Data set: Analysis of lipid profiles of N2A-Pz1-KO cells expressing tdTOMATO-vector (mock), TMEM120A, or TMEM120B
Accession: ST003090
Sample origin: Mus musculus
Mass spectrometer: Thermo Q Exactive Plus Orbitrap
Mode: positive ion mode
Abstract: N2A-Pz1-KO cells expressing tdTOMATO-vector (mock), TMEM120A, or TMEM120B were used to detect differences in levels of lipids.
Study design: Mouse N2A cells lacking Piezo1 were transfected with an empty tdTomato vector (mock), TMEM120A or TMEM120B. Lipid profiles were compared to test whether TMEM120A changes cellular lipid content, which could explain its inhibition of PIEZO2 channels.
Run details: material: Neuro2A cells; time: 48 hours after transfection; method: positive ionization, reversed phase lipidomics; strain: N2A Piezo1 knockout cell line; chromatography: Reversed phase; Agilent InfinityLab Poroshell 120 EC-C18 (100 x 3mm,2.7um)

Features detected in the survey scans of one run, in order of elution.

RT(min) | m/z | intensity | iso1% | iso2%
12.85 | 492.4405 | 8.3e5 | - | -
12.85 | 776.2955 | 6.3e5 | 41 | -
12.85 | 704.2380 | 5.6e5 | - | -
12.85 | 704.4892 | 5.5e5 | 29 | -
12.85 | 290.0811 | 4.3e5 | - | -
12.85 | 469.3647 | 4.3e5 | 48 | -
12.85 | 765.5349 | 4.0e5 | - | -
12.85 | 698.5555 | 3.5e5 | - | -
12.85 | 854.5536 | 3.4e5 | 61 | -
12.85 | 693.6212 | 3.4e5 | - | -
12.85 | 536.6123 | 3.2e5 | - | -
12.85 | 551.3280 | 3.1e5 | - | -
12.85 | 638.4327 | 3.1e5 | - | -
12.85 | 908.6016 | 2.6e5 | - | -
12.85 | 1748.0986 | 2.5e5 | - | -
12.85 | 1768.1469 | 2.0e5 | - | -
12.85 | 658.5608 | 1.9e5 | - | -
12.86 | 605.5405 | 1.3e6 | - | -
12.86 | 1412.8608 | 9.9e5 | 64 | 31
12.86 | 1649.0817 | 3.8e5 | 107 | 65
12.86 | 912.6059 | 3.5e5 | - | -
12.86 | 1796.1001 | 3.1e5 | 87 | 84
12.86 | 717.9249 | 2.7e5 | 78 | -
12.86 | 1434.8418 | 2.5e5 | 94 | -
12.86 | 836.6366 | 2.4e5 | - | -
12.86 | 714.5047 | 2.2e5 | - | -
12.86 | 369.3510 | 2.1e5 | - | -
12.86 | 1480.0642 | 2.1e5 | - | -
12.86 | 721.2644 | 2.1e5 | - | -
12.86 | 974.6676 | 1.8e5 | - | -
12.88 | 694.5278 | 5.5e5 | - | -
12.88 | 891.3000 | 4.6e5 | - | -
12.88 | 1750.1178 | 4.6e5 | 83 | 49
12.88 | 662.4746 | 4.3e5 | 48 | -
12.88 | 751.5471 | 3.3e5 | - | -
12.88 | 534.4876 | 3.1e5 | - | -
12.88 | 931.5268 | 3.1e5 | - | -
12.88 | 988.6833 | 2.4e5 | - | -
12.88 | 762.5627 | 2.1e5 | - | -
12.89 | 794.5529 | 1.5e6 | - | -
12.89 | 769.5665 | 2.8e5 | - | -
12.89 | 415.3775 | 2.7e5 | - | -
12.89 | 259.1535 | 2.1e5 | - | -
12.90 | 341.3045 | 6.1e5 | - | -
12.90 | 588.4828 | 5.6e5 | 47 | -
12.90 | 508.4719 | 4.4e5 | 49 | -
12.90 | 1723.0965 | 3.7e5 | 89 | -
12.90 | 493.4439 | 3.4e5 | - | -
12.90 | 432.4042 | 3.2e5 | - | -
12.90 | 875.5637 | 2.9e5 | - | -
12.90 | 217.1066 | 2.9e5 | - | -
12.90 | 462.1461 | 2.6e5 | - | -
12.90 | 604.5140 | 2.6e5 | - | -
12.90 | 616.5141 | 2.4e5 | - | -
12.90 | 1429.8866 | 2.2e5 | 83 | -
12.90 | 752.5795 | 2.1e5 | - | -
12.90 | 705.2410 | 2.1e5 | - | -
12.90 | 999.2886 | 1.9e5 | - | -
12.92 | 444.4041 | 1.1e6 | 29 | -
12.92 | 911.6032 | 9.0e5 | - | -
12.92 | 820.5684 | 7.2e5 | - | -
12.92 | 622.4799 | 2.4e5 | - | -
12.92 | 606.5436 | 2.3e5 | - | -
12.93 | 653.5496 | 7.8e5 | - | -
12.93 | 736.5845 | 6.8e5 | 52 | -
12.93 | 605.3946 | 6.4e5 | 87 | -
12.93 | 241.2521 | 5.3e5 | - | -
12.93 | 615.5340 | 3.8e5 | - | -
12.93 | 340.3205 | 3.7e5 | - | -
12.93 | 1675.0966 | 3.6e5 | 65 | -
12.93 | 528.4982 | 3.3e5 | - | -
12.93 | 918.6857 | 3.1e5 | - | -
12.93 | 428.3810 | 2.3e5 | - | -
12.93 | 238.2525 | 1.9e5 | - | -
12.95 | 862.6239 | 1.3e6 | 58 | 21
12.95 | 858.5244 | 1.1e6 | - | -
12.95 | 823.5682 | 9.0e5 | - | -
12.95 | 1209.7814 | 8.5e5 | 63 | 33
12.95 | 913.5801 | 7.8e5 | - | -
12.95 | 857.5712 | 6.2e5 | - | -
12.95 | 671.4607 | 4.8e5 | 61 | -
12.95 | 613.5673 | 4.7e5 | - | -
12.95 | 935.5617 | 4.1e5 | - | -
12.95 | 805.6057 | 3.6e5 | - | -
12.95 | 1154.7491 | 3.0e5 | - | -
12.95 | 800.5451 | 2.9e5 | - | -
12.95 | 817.5760 | 2.8e5 | - | -
12.95 | 1699.0966 | 2.4e5 | 132 | 85
12.95 | 775.2834 | 2.3e5 | - | -
12.95 | 390.3360 | 2.1e5 | - | -
12.95 | 392.3881 | 2.1e5 | - | -
12.95 | 367.3565 | 2.0e5 | - | -
12.96 | 638.6074 | 1.8e6 | 36 | -
12.96 | 715.5738 | 6.0e5 | - | -
12.96 | 709.5366 | 6.0e5 | 44 | -
12.96 | 734.5683 | 5.4e5 | 41 | -
12.96 | 514.4826 | 5.1e5 | 36 | -
12.96 | 412.4144 | 2.9e5 | - | -
12.97 | 752.5192 | 1.5e6 | - | -
12.97 | 777.5632 | 1.3e6 | 50 | -
